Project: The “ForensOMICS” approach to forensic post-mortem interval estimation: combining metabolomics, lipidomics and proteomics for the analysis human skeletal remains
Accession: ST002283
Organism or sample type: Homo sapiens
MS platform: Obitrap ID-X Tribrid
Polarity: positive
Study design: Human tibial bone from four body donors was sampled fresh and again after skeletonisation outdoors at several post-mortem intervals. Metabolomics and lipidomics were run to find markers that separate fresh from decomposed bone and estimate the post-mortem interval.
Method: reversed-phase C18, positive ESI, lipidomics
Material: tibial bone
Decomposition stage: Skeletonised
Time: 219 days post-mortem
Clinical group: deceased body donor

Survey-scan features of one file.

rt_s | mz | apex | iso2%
651 | 602.9433 | 1.8e5 | -
651 | 708.6287 | 1.8e5 | -
651 | 954.1485 | 1.7e5 | -
651 | 470.8518 | 1.7e5 | -
652 | 692.6912 | 1.6e5 | -
653 | 715.5439 | 6.9e5 | -
653 | 716.5496 | 5.7e5 | -
653 | 710.6439 | 5.1e5 | -
654 | 897.7496 | 2.3e5 | -
654 | 923.7640 | 2.0e5 | -
654 | 839.6996 | 1.8e5 | -
654 | 665.5856 | 1.7e5 | -
654 | 946.8404 | 6.4e5 | -
654 | 805.5711 | 1.8e5 | -
656 | 947.8447 | 5.2e5 | -
656 | 865.7663 | 2.7e5 | -
656 | 688.6227 | 2.3e5 | -
656 | 636.6643 | 2.3e5 | -
656 | 666.6752 | 2.2e5 | -
656 | 740.6744 | 2.1e5 | -
656 | 741.6778 | 2.0e5 | -
656 | 598.4179 | 2.0e5 | -
656 | 549.5065 | 2.0e5 | -
656 | 710.7011 | 1.9e5 | -
656 | 683.4995 | 1.8e5 | -
656 | 667.6787 | 1.8e5 | -
656 | 821.7199 | 1.7e5 | -
657 | 917.7973 | 3.0e5 | -
657 | 740.7124 | 2.7e5 | -
657 | 794.7576 | 2.1e5 | -
657 | 686.5901 | 1.6e5 | -
658 | 896.7886 | 3.4e5 | -
658 | 868.7565 | 2.5e5 | -
658 | 583.7435 | 2.5e5 | -
658 | 624.9564 | 2.5e5 | -
658 | 539.7178 | 2.3e5 | -
658 | 709.6109 | 1.8e5 | -
658 | 510.3653 | 1.7e5 | -
658 | 891.7822 | 4.0e5 | -
659 | 813.7212 | 2.2e5 | -
